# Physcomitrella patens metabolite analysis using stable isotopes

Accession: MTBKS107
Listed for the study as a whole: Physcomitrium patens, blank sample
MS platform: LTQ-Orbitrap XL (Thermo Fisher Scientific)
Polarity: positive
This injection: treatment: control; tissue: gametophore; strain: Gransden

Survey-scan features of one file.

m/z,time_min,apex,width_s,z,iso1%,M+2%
148.060,5.95,3.2e6,5,-,-,-
266.109,5.95,1.8e6,11,1,12,42
133.060,5.98,2.6e7,9,1,1,-
133.561,5.98,3.5e6,9,-,-,-
265.105,5.98,2.1e6,9,-,-,-
265.117,5.98,1.8e6,9,1,14,53
265.119,5.98,1.6e6,8,1,15,57
120.066,6.00,6.8e6,8,1,6,-
104.107,6.03,5.2e6,6,1,5,-
148.060,6.05,2.0e7,9,1,0,1
300.059,6.05,2.2e6,12,1,8,6
149.064,6.05,1.0e6,9,1,15,-
262.103,6.08,1.1e7,12,1,10,1
523.200,6.08,1.1e6,6,1,18,-
134.056,6.13,1.2e6,5,-,-,-
177.062,6.16,1.9e7,8,1,0,-
104.071,6.16,2.7e6,8,1,7,-
280.125,6.16,2.5e6,7,1,8,-
324.115,6.16,1.8e6,17,1,10,-
235.092,6.19,1.2e6,10,-,-,-
177.062,6.24,4.3e7,10,1,0,1
353.116,6.24,1.6e7,10,1,9,1
134.056,6.24,4.8e6,9,1,4,-
529.171,6.24,2.2e6,10,1,15,2
178.065,6.24,2.0e6,10,1,2,-
705.226,6.24,1.9e6,10,1,17,3
519.178,6.28,1.9e6,12,1,18,3
215.018,6.30,5.3e6,17,-,-,-
134.056,6.30,3.2e6,7,-,-,-
191.103,6.30,2.2e6,5,1,20,2
244.093,6.30,1.2e6,9,-,-,-
681.231,6.40,8.0e6,7,1,23,5
543.132,6.40,3.8e6,7,1,21,7
1185.401,6.40,1.5e6,6,1,49,14
349.100,6.40,1.0e6,7,1,15,-
325.113,6.43,1.0e7,14,1,13,2
522.203,6.43,4.2e6,7,1,21,3
649.219,6.43,3.0e6,7,1,26,-
505.176,6.43,1.8e6,9,1,18,2
1026.372,6.43,1.7e6,7,-,-,-
829.282,6.43,1.2e6,7,-,-,-
174.076,6.43,1.0e6,9,-,-,-
159.051,6.46,3.0e6,5,1,5,-
209.139,6.46,1.8e6,7,2,22,-
780.288,6.46,1.4e6,7,1,30,-
276.119,6.49,2.3e7,7,1,11,1
618.235,6.49,2.2e6,7,1,23,9
161.092,6.49,1.3e6,5,1,9,-
339.115,6.49,1.3e6,9,1,11,-
134.081,6.49,1.1e6,9,1,4,-
286.092,6.52,1.0e7,7,1,13,1
381.079,6.52,2.8e6,9,1,13,7
116.071,6.52,1.7e6,5,1,8,-
388.181,6.54,3.3e6,10,1,15,2
343.123,6.54,2.0e6,24,1,14,2
354.108,6.57,2.4e6,12,1,11,5
311.127,6.57,1.1e6,8,1,11,5
163.060,6.57,1.0e6,28,1,8,-
145.050,6.57,9.3e5,30,1,7,-
196.064,6.60,3.3e7,10,1,0,4
256.096,6.60,3.8e6,10,1,9,4
213.090,6.60,1.1e6,7,1,10,9
391.120,6.63,5.9e7,8,1,12,8
586.177,6.63,6.9e6,7,1,19,13
197.067,6.63,2.2e6,10,1,3,4
234.020,6.63,1.2e6,12,1,28,7
429.076,6.63,1.1e6,8,1,13,9
241.122,6.66,1.0e7,13,1,8,4
555.207,6.66,2.1e6,10,1,20,4
400.175,6.66,1.3e6,7,1,14,-
897.323,6.66,1.2e6,8,1,30,7
308.127,6.68,2.0e6,8,1,11,4
204.087,6.68,1.5e6,5,1,21,-
372.118,6.68,9.7e5,13,1,11,4
399.143,6.71,1.7e6,7,1,15,-
205.118,6.74,1.9e6,10,1,7,-
667.229,6.74,1.2e6,12,1,28,6
360.150,6.77,5.4e6,14,1,14,-
522.203,6.77,1.8e6,11,1,20,4
685.240,6.77,1.4e6,11,1,27,6
702.266,6.77,1.3e6,24,1,23,7
864.319,6.77,1.2e6,11,1,34,8
505.176,6.80,1.2e6,10,1,19,3
829.282,6.83,1.7e6,9,1,32,10
487.166,6.83,1.2e6,14,1,20,-
649.219,6.83,1.1e6,10,1,28,-
198.089,6.86,2.4e6,7,-,-,-
296.134,6.86,1.9e6,7,1,12,-
272.088,6.86,1.6e6,7,-,-,-
256.081,6.89,5.8e7,7,1,11,1
101.060,6.89,9.0e6,6,1,5,-
206.102,6.89,5.5e6,7,1,7,-
124.039,6.89,3.7e6,8,1,5,-
277.103,6.89,3.1e6,8,1,12,-
405.162,6.89,2.2e6,8,1,16,-
140.082,6.89,1.6e6,8,-,-,-
566.165,6.89,1.5e6,6,1,22,-
230.096,6.89,1.5e6,7,-,-,-
386.067,6.89,1.4e6,6,1,12,-
224.014,6.89,1.1e6,6,-,-,-
118.086,6.91,2.7e7,12,1,6,-
339.092,6.91,4.2e6,15,1,13,2
356.119,6.91,3.4e6,31,1,13,-
677.177,6.91,1.8e6,8,1,30,-
456.171,6.94,1.0e7,6,1,19,2
460.203,6.94,5.1e6,10,1,18,2
313.143,6.94,2.6e6,6,-,-,-
256.129,6.94,2.5e6,8,1,10,-
130.050,6.94,1.8e6,13,-,-,-
274.176,6.94,9.7e5,10,1,13,-
118.086,6.96,1.5e7,6,1,11,1
229.155,6.96,1.4e6,13,1,10,-
187.135,6.99,2.7e6,5,-,-,-
377.048,7.05,1.1e6,33,1,16,8
187.135,7.08,5.6e6,21,2,19,-
373.263,7.08,2.6e6,21,1,20,4
276.101,7.08,1.4e6,20,-,-,-
381.079,7.11,1.4e6,42,-,-,-
238.074,7.29,4.5e6,13,1,8,4
284.134,7.77,2.0e6,76,1,11,2
210.061,7.80,1.2e6,29,1,7,1
118.086,8.66,9.5e5,11,-,-,-
118.086,8.73,1.1e6,9,-,-,-
118.086,8.84,1.3e6,11,1,6,1
118.086,8.98,1.2e6,19,-,-,-
256.081,10.29,5.3e6,9,1,12,1
339.092,10.36,4.5e6,7,1,13,2
677.177,10.36,3.7e6,6,1,27,-
694.204,10.36,2.5e6,6,1,26,7
224.014,10.36,1.5e6,6,1,6,-
386.067,10.36,1.2e6,6,1,13,-
136.062,10.36,1.1e6,6,-,-,-
356.119,10.39,4.8e6,7,1,14,1
238.074,10.39,4.4e6,7,1,8,4
124.039,10.39,3.3e6,8,1,6,-
576.159,10.39,2.1e6,7,-,-,-
210.061,10.63,1.5e6,12,1,6,1
182.081,10.69,1.8e6,12,-,-,-
182.081,10.88,2.0e6,23,1,10,-
314.145,11.06,1.1e6,13,1,12,2
182.081,11.25,1.4e6,21,-,-,-
130.050,11.32,1.2e6,10,1,5,1
130.050,11.38,1.3e6,10,1,5,1
132.102,11.86,3.5e6,18,1,6,-
307.083,11.86,2.1e6,9,2,22,-
132.102,11.99,2.7e6,19,-,-,-
172.157,12.20,1.3e6,7,2,22,-
276.101,12.26,1.4e6,18,1,11,4
170.081,12.26,1.0e6,7,1,8,-
221.092,12.35,4.7e6,11,1,11,1
172.157,12.35,1.5e6,28,1,2,-
356.137,12.38,2.1e6,7,1,14,4
132.102,12.38,1.6e6,11,-,-,-
284.134,12.41,5.4e6,9,1,11,2
550.234,12.41,1.7e6,9,1,23,-
267.107,12.41,9.8e5,9,1,11,-
533.208,12.44,3.6e6,9,1,23,4
398.202,12.47,1.5e6,11,1,17,1
132.102,12.56,2.2e7,10,1,5,-
383.145,12.56,1.9e6,25,1,19,1
133.105,12.56,1.4e6,9,1,3,-
182.081,12.59,1.7e6,5,-,-,-
132.102,12.64,1.1e7,9,1,9,1
182.081,12.67,1.2e7,8,1,0,1
274.176,12.67,2.6e6,8,1,13,1
183.084,12.67,1.2e6,9,1,4,-
382.134,12.80,1.7e6,7,1,15,-
268.104,12.83,1.6e6,9,1,11,-
196.141,12.83,1.1e6,9,2,19,-
288.192,12.98,2.8e6,25,1,14,1
138.091,12.98,1.4e6,7,1,8,-
133.105,12.98,1.3e6,14,1,2,-
132.102,13.00,2.2e7,5,1,0,-
274.176,13.00,1.4e6,8,1,14,1
133.105,13.00,1.4e6,10,1,2,-
442.228,13.00,9.4e5,6,1,15,-
132.102,13.03,1.7e7,12,1,0,-
237.087,13.03,1.2e6,10,1,12,-
187.135,13.16,8.0e6,8,2,20,-
373.263,13.16,1.9e6,8,1,18,5
367.117,13.16,1.0e6,8,1,15,5
383.145,13.21,7.7e6,8,1,19,1
188.643,13.24,2.6e6,8,-,-,-
212.125,13.24,1.6e6,6,2,21,-
156.144,13.26,1.6e6,6,2,18,-
163.152,13.26,9.4e5,6,-,-,-
149.136,13.31,1.3e6,6,-,-,-
188.141,13.39,2.1e7,15,2,23,-
375.275,13.39,3.6e6,18,1,22,2
284.134,13.39,9.7e5,9,1,12,-
430.135,13.42,1.9e6,12,1,20,2
163.152,13.42,1.8e6,18,2,20,-
302.069,13.46,1.9e6,10,1,11,4
172.157,13.56,1.0e7,6,2,20,-
343.307,13.56,1.3e6,7,1,18,-
306.101,13.59,2.4e6,7,1,13,4
288.192,13.61,6.8e6,7,1,13,1
221.092,13.61,5.6e6,9,1,11,1
172.157,13.61,5.3e6,6,2,37,-
203.082,13.61,1.3e6,9,1,12,-
351.122,13.66,1.3e6,9,1,15,4
348.129,13.69,2.3e6,8,1,15,-
279.107,13.71,1.3e6,8,1,12,-
179.165,13.71,1.1e6,5,-,-,-
430.135,13.77,2.0e6,8,1,20,2
179.165,13.80,1.7e7,9,2,22,-
302.069,13.82,2.3e6,7,1,12,4
357.322,13.82,1.6e6,17,1,22,2
314.145,13.82,1.4e6,8,1,12,-
163.653,13.85,3.2e6,6,-,-,-
179.666,13.87,3.7e6,4,-,-,-
179.165,13.90,1.8e7,15,2,21,-
648.272,13.92,3.3e6,11,-,-,-
163.152,13.97,6.1e7,9,2,20,-
325.296,13.97,2.4e7,17,1,18,1
303.210,13.97,3.3e6,11,2,35,-
605.412,13.97,2.7e6,20,1,31,5
561.239,13.97,1.0e6,9,1,22,5
163.152,14.03,6.1e7,10,2,20,-
188.141,14.08,2.4e7,5,2,36,-
375.276,14.10,6.6e6,8,1,22,2
494.198,14.10,2.1e6,8,1,23,-
328.199,14.13,6.1e6,8,2,33,-
655.392,14.13,1.0e6,8,1,36,6
468.258,14.16,1.3e6,8,2,49,-
298.150,14.18,5.5e6,10,1,11,2
163.654,14.18,4.2e6,8,-,-,-
648.273,14.18,4.0e6,6,1,27,5
561.240,14.18,3.4e6,8,1,24,3
578.266,14.18,2.4e6,8,1,24,4
281.123,14.18,1.9e6,10,1,12,-
163.152,14.24,9.4e6,13,-,-,-
328.161,14.26,1.4e6,10,1,13,-
179.666,14.32,1.9e6,6,2,31,-
321.112,14.32,1.1e6,8,1,20,4
179.138,14.34,2.4e6,14,2,19,-
263.096,14.34,1.1e6,8,1,12,6
357.269,14.34,1.1e6,11,1,19,4
357.323,14.37,4.4e6,8,1,21,2
179.165,14.39,3.6e7,8,2,22,-
247.129,14.42,6.8e6,9,1,10,1
625.743,14.47,1.1e6,16,1,14,-
163.152,14.50,1.2e8,6,2,18,-
561.239,14.50,1.8e6,8,1,24,4
119.070,14.50,1.1e6,24,1,7,-
325.296,14.53,5.4e7,10,1,18,2
303.210,14.53,4.3e6,8,2,28,-
252.207,14.53,1.7e6,8,1,14,-
163.651,14.53,1.5e6,8,2,18,-
163.148,14.53,1.4e6,8,1,20,-
163.155,14.53,1.1e6,11,2,12,-
163.152,14.55,9.2e7,6,2,25,-
144.048,14.55,2.8e6,6,1,7,4
144.048,14.61,2.2e6,7,1,8,6
442.138,14.63,2.7e6,8,1,17,4
195.651,14.66,1.9e6,5,-,-,-
195.149,14.72,2.5e7,7,2,36,-
370.134,14.72,1.1e6,11,1,14,1
371.200,14.74,1.5e6,8,2,35,-
173.136,14.74,1.4e6,7,-,-,-
389.291,14.77,7.8e6,13,1,23,2
312.155,14.77,1.2e6,8,1,15,-
179.138,14.80,2.2e6,5,1,4,-
357.268,14.85,2.0e6,8,1,18,5
204.127,14.88,4.5e6,11,2,21,-
163.152,14.88,1.7e6,11,-,-,-
353.108,14.91,1.1e6,8,-,-,-
166.086,14.95,5.9e6,4,-,-,-
276.108,14.95,2.4e6,19,1,13,-
382.171,14.98,1.2e7,15,1,15,2
220.118,14.98,1.5e6,15,1,10,-
312.129,15.02,9.4e5,6,1,14,-
633.407,15.05,3.9e6,7,1,30,5
167.090,15.05,2.5e6,6,-,-,-
120.081,15.05,2.2e6,7,-,-,-
460.181,15.08,4.2e6,15,1,23,3
170.154,15.08,1.5e6,12,2,23,-
170.159,15.10,2.1e8,10,2,16,-
170.661,15.10,4.1e7,14,-,-,-
547.250,15.10,1.4e7,8,1,28,3
339.305,15.10,2.9e6,8,-,-,-
339.319,15.10,2.5e6,15,1,21,88
360.741,15.10,2.2e6,8,2,36,-
928.414,15.10,1.5e6,6,1,42,-
307.710,15.10,1.4e6,8,2,27,-
340.315,15.13,2.5e7,15,1,9,-
441.187,15.13,3.9e6,9,1,20,-
120.081,15.13,3.8e6,8,1,10,-
389.291,15.15,1.1e7,9,1,23,2
340.309,15.15,1.4e6,16,-,-,-
210.160,15.15,1.3e6,15,1,13,-
170.160,15.18,1.7e8,9,-,-,-
166.086,15.18,5.3e7,11,1,10,-
195.149,15.18,4.0e7,17,2,23,-
683.386,15.18,9.4e5,14,1,37,9
204.127,15.20,4.7e6,11,2,23,-
407.248,15.20,1.0e6,9,1,23,-
317.207,15.23,2.5e6,8,2,28,-
120.081,15.23,1.2e6,8,-,-,-
342.197,15.25,1.7e6,11,2,38,-
311.124,15.28,5.9e6,8,1,19,2
195.651,15.33,5.8e6,6,-,-,-
170.659,15.40,5.2e6,7,2,22,-
170.159,15.43,3.7e8,12,2,16,-
339.311,15.43,2.2e8,12,1,20,2
252.207,15.43,3.5e6,13,1,17,-
392.101,15.43,2.9e6,10,1,17,3
280.238,15.43,2.6e6,13,1,19,-
210.160,15.43,2.4e6,12,1,10,-
677.617,15.43,2.0e6,7,1,52,7
723.622,15.43,1.6e6,7,1,39,7
170.664,15.43,1.0e6,9,-,-,-
235.180,15.45,1.2e6,16,-,-,-
170.165,15.48,3.2e6,9,2,20,-
339.326,15.48,1.3e6,12,1,14,-
170.149,15.48,9.3e5,12,2,26,-
317.225,15.52,3.1e6,9,2,30,-
195.149,15.58,2.5e7,5,1,5,-
342.215,15.60,9.4e5,8,2,40,-
195.651,15.63,1.3e7,6,1,1,-
389.291,15.63,1.1e7,8,1,23,2
220.118,15.65,1.4e6,11,1,11,-
180.144,15.68,1.4e6,8,2,22,-
238.191,15.76,1.3e6,8,1,14,-
170.661,15.84,6.0e6,15,-,-,-
462.161,15.84,1.5e6,8,1,19,-
754.288,15.90,4.0e6,15,1,33,8
392.101,15.98,6.4e7,9,1,17,4
180.645,16.00,2.0e6,12,1,2,-
315.119,16.00,1.5e6,19,1,14,-
604.144,16.03,1.9e6,18,1,25,5
173.136,16.03,1.7e6,10,2,22,-
345.265,16.07,1.4e6,7,1,21,-
337.194,16.12,1.4e6,8,2,37,-
214.655,16.12,1.1e6,8,-,-,-
332.134,16.15,2.7e6,9,1,17,1
180.148,16.15,1.0e6,20,2,21,-
398.156,16.17,4.3e6,12,1,19,1
353.189,16.28,1.7e6,8,2,33,-
180.144,16.30,1.3e8,9,2,24,-
359.280,16.30,4.5e7,9,1,21,2
286.191,16.30,1.6e6,9,1,19,-
325.186,16.35,1.8e6,9,1,15,-
281.113,16.35,1.5e6,16,1,13,-
180.144,16.38,5.9e7,8,-,-,-
353.144,16.46,1.5e6,18,1,14,-
474.173,16.49,9.7e5,16,1,20,4
347.097,16.52,1.4e6,18,-,-,-
514.215,16.52,1.3e6,7,1,21,2
476.188,16.55,5.1e6,15,1,20,-
215.662,16.55,1.1e6,8,2,26,-
378.139,16.69,1.0e6,9,1,17,-
309.181,16.72,3.0e6,13,1,17,1
342.176,16.78,2.4e6,13,1,14,1
468.171,16.78,1.2e6,13,1,18,2
163.096,16.78,1.2e6,7,1,8,-
325.149,16.78,1.1e6,13,1,14,-
298.097,16.81,1.2e6,7,1,12,-
413.142,16.84,3.8e6,11,1,17,1
367.123,16.90,2.1e6,25,1,15,-
384.150,16.90,1.3e6,27,1,16,-
261.144,16.96,2.2e7,10,1,12,1
627.261,16.96,1.9e6,10,1,27,5
196.130,17.02,5.3e6,8,2,24,-
391.253,17.02,1.3e6,8,1,25,4
180.144,17.04,9.0e6,6,2,24,-
359.280,17.04,4.7e6,7,1,23,3
445.134,17.04,9.6e5,13,1,19,2
370.210,17.11,1.7e6,9,2,45,-
739.413,17.11,1.3e6,8,1,43,8
343.102,17.17,3.2e6,14,1,18,-
187.160,17.19,1.5e6,12,2,12,-
187.143,17.19,1.4e6,9,2,23,-
181.050,17.19,1.4e6,14,1,10,-
700.295,17.19,1.2e6,8,2,57,-
187.152,17.22,2.3e8,11,2,24,-
373.296,17.22,7.3e7,11,1,23,-
358.199,17.22,5.4e6,8,2,44,-
529.247,17.22,2.1e6,8,2,59,-
286.191,17.22,1.9e6,9,1,18,-
372.179,17.22,1.2e6,9,2,40,-
743.350,17.22,1.0e6,8,1,39,8
187.157,17.25,1.3e6,14,2,25,-
187.145,17.25,9.7e5,19,2,34,-
420.734,17.27,1.5e6,11,2,41,-
468.171,17.30,1.6e7,13,1,20,2
170.160,17.30,3.8e6,9,2,21,-
187.147,17.30,1.7e6,17,2,25,-
339.312,17.30,1.5e6,9,1,20,-
840.460,17.30,1.2e6,13,1,40,13
214.655,17.32,1.0e6,8,2,25,-
411.186,17.35,4.1e6,11,1,19,2
392.241,17.35,1.5e6,17,1,10,-
302.207,17.35,1.3e6,9,1,12,-
180.144,17.38,3.1e6,8,2,22,-
359.281,17.38,9.6e5,8,1,22,-
294.101,17.40,1.4e6,9,-,-,-
671.324,17.43,9.9e5,8,1,31,-
615.276,17.45,3.1e6,9,1,34,7
187.148,17.45,1.8e6,11,2,20,-
